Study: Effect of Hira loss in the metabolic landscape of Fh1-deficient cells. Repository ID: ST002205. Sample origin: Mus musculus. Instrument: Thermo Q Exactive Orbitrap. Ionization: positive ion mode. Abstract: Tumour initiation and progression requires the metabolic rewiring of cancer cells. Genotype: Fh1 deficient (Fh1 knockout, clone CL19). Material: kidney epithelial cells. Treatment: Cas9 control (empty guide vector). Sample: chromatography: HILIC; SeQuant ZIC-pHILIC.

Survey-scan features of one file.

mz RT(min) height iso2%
166.073 3.35 7.0e5 -
300.289 3.35 3.1e5 -
302.305 3.37 1.9e5 -
103.054 3.39 9.0e5 -
189.073 3.39 2.2e5 -
98.984 3.41 5.3e5 -
253.263 3.41 4.3e5 -
212.111 3.41 3.8e5 -
77.037 3.41 2.3e5 -
318.169 3.41 1.9e5 -
226.082 3.41 1.9e5 -
212.084 3.43 1.8e6 -
422.184 3.43 7.1e5 -
438.178 3.43 6.0e5 -
237.087 3.43 5.4e5 -
492.086 3.43 5.4e5 -
789.617 3.43 4.3e5 -
339.620 3.43 3.5e5 -
294.154 3.43 3.1e5 -
496.081 3.43 3.0e5 -
213.094 3.45 1.2e6 -
396.168 3.45 7.3e5 -
270.148 3.45 5.3e5 -
421.199 3.45 4.8e5 -
237.169 3.45 2.8e5 -
410.183 3.45 2.4e5 -
144.081 3.47 2.2e6 -
107.049 3.47 9.4e5 -
212.081 3.47 7.8e5 -
404.217 3.47 7.2e5 -
506.205 3.47 6.0e5 -
77.038 3.47 5.2e5 -
733.555 3.47 4.4e5 -
193.095 3.47 3.9e5 -
759.570 3.47 3.7e5 -
730.536 3.47 3.3e5 -
119.073 3.47 2.9e5 -
210.050 3.47 2.7e5 -
332.169 3.47 2.6e5 -
131.049 3.49 2.0e6 -
167.083 3.49 1.6e6 -
203.103 3.49 4.6e5 -
148.075 3.49 4.1e5 -
91.054 3.49 3.8e5 -
104.061 3.49 2.8e5 -
428.205 3.49 2.6e5 -
553.275 3.49 2.6e5 -
762.590 3.49 2.6e5 -
161.107 3.49 2.5e5 -
250.051 3.51 1.2e6 -
494.083 3.51 6.0e5 -
235.080 3.51 6.0e5 -
505.221 3.51 5.6e5 -
280.121 3.51 4.5e5 -
212.077 3.51 3.3e5 -
228.195 3.51 2.5e5 -
478.254 3.53 2.9e5 -
436.198 3.53 2.7e5 -
252.125 3.53 2.3e5 -
212.117 3.53 2.3e5 -
556.362 3.53 2.1e5 -
356.154 3.55 7.2e5 -
88.076 3.57 1.4e6 -
281.140 3.57 9.4e5 -
425.178 3.57 3.6e5 -
98.983 3.57 3.5e5 -
101.060 3.57 3.5e5 -
298.167 3.57 3.4e5 -
228.268 3.57 2.5e5 -
240.170 3.57 2.3e5 -
326.197 3.57 2.3e5 -
355.157 3.57 2.2e5 -
447.160 3.57 2.2e5 -
200.173 3.57 2.0e5 -
280.143 3.58 2.6e5 -
298.114 3.60 2.5e5 -
275.258 3.60 2.1e5 -
139.098 3.60 2.0e5 -
249.123 3.64 3.0e5 -
271.165 3.64 2.4e5 -
126.103 3.64 1.9e5 -
98.984 3.66 4.2e5 -
486.280 3.66 3.2e5 -
158.081 3.68 4.6e5 -
202.217 3.70 1.0e6 -
374.062 3.70 5.0e5 -
332.005 3.72 3.9e5 -
285.180 3.72 3.3e5 -
174.992 3.72 2.9e5 -
250.988 3.72 2.0e5 -
316.161 3.72 1.9e5 -
262.165 3.74 7.0e5 -
414.259 3.74 4.4e5 -
323.174 3.74 3.2e5 -
253.129 3.74 2.3e5 -
228.098 3.76 1.5e6 -
372.065 3.76 4.6e5 -
141.113 3.76 4.2e5 -
138.066 3.76 3.8e5 -
172.097 3.76 3.3e5 -
188.175 3.76 2.2e5 -
205.037 3.76 2.2e5 -
222.170 3.76 2.0e5 -
128.082 3.76 2.0e5 -
268.140 3.76 1.9e5 -
74.097 3.78 2.2e6 -
148.097 3.78 1.7e6 -
81.045 3.78 1.1e6 -
144.102 3.78 6.5e5 -
161.092 3.78 6.3e5 -
120.065 3.78 4.9e5 -
111.055 3.78 4.9e5 -
97.040 3.78 4.8e5 -
100.076 3.78 4.1e5 -
353.207 3.78 3.6e5 -
102.091 3.78 3.5e5 -
99.055 3.78 3.3e5 -
212.078 3.78 3.2e5 -
89.071 3.78 3.2e5 -
172.133 3.78 2.0e5 -
302.159 3.78 1.9e5 -
102.068 3.78 1.9e5 -
429.278 3.80 2.5e5 -
146.081 3.80 2.5e5 -
212.127 3.80 2.1e5 -
205.143 3.84 3.2e5 -
112.050 3.86 9.9e5 -
76.076 3.86 5.8e5 -
439.184 3.88 2.8e5 -
129.102 3.90 1.9e6 -
98.984 3.90 3.9e5 -
535.301 3.90 2.4e5 -
444.222 3.90 2.1e5 -
438.178 3.91 4.3e5 -
193.095 3.91 2.9e5 -
132.095 3.93 9.4e5 -
150.058 3.93 5.4e5 -
132.091 3.93 3.7e5 -
385.101 3.93 2.3e5 -
810.597 3.93 2.1e5 -
506.205 3.95 5.9e5 -
188.111 3.95 3.9e5 -
787.602 3.95 3.1e5 -
410.183 3.95 3.0e5 -
87.093 3.95 2.8e5 -
519.290 3.95 2.6e5 -
137.115 3.95 2.2e5 -
475.243 3.95 2.1e5 -
82.053 3.97 7.7e5 -
84.044 3.97 5.4e5 -
452.167 3.97 5.1e5 -
261.144 3.97 3.8e5 -
257.053 3.97 3.4e5 -
339.621 3.97 3.2e5 -
733.556 3.97 2.9e5 -
388.253 3.97 2.4e5 -
154.086 3.97 2.4e5 -
506.223 3.97 2.3e5 -
174.112 3.97 2.1e5 -
330.154 3.97 2.0e5 -
171.076 3.99 1.5e6 -
350.192 3.99 1.2e6 -
217.107 3.99 3.8e5 -
201.087 3.99 3.1e5 -
210.112 3.99 2.6e5 -
380.173 4.01 8.8e5 -
396.168 4.01 6.1e5 -
204.113 4.01 4.6e5 -
319.140 4.01 4.1e5 -
158.154 4.01 3.3e5 -
210.079 4.01 2.3e5 -
832.238 4.01 2.1e5 -
202.071 4.03 4.7e5 -
402.212 4.03 3.9e5 -
389.202 4.03 2.7e5 -
759.221 4.03 2.3e5 -
132.116 4.03 2.2e5 -
205.120 4.03 1.9e5 -
184.060 4.05 5.2e5 -
444.270 4.05 3.7e5 -
126.091 4.05 2.4e5 -
118.081 4.07 5.2e5 -
173.092 4.07 3.5e5 -
366.210 4.07 2.3e5 -
242.158 4.07 2.1e5 -
118.082 4.09 5.7e5 -
106.086 4.09 2.3e5 -
467.274 4.09 1.9e5 -
118.081 4.11 1.0e6 -
209.092 4.11 5.9e5 -
191.102 4.11 3.5e5 -
232.118 4.11 3.1e5 -
392.287 4.11 2.1e5 -
180.086 4.11 1.9e5 -
162.076 4.13 2.2e6 -
212.073 4.13 2.7e5 -
486.280 4.13 2.1e5 -
136.112 4.15 1.7e6 -
156.138 4.15 3.7e5 -
116.071 4.15 3.3e5 -
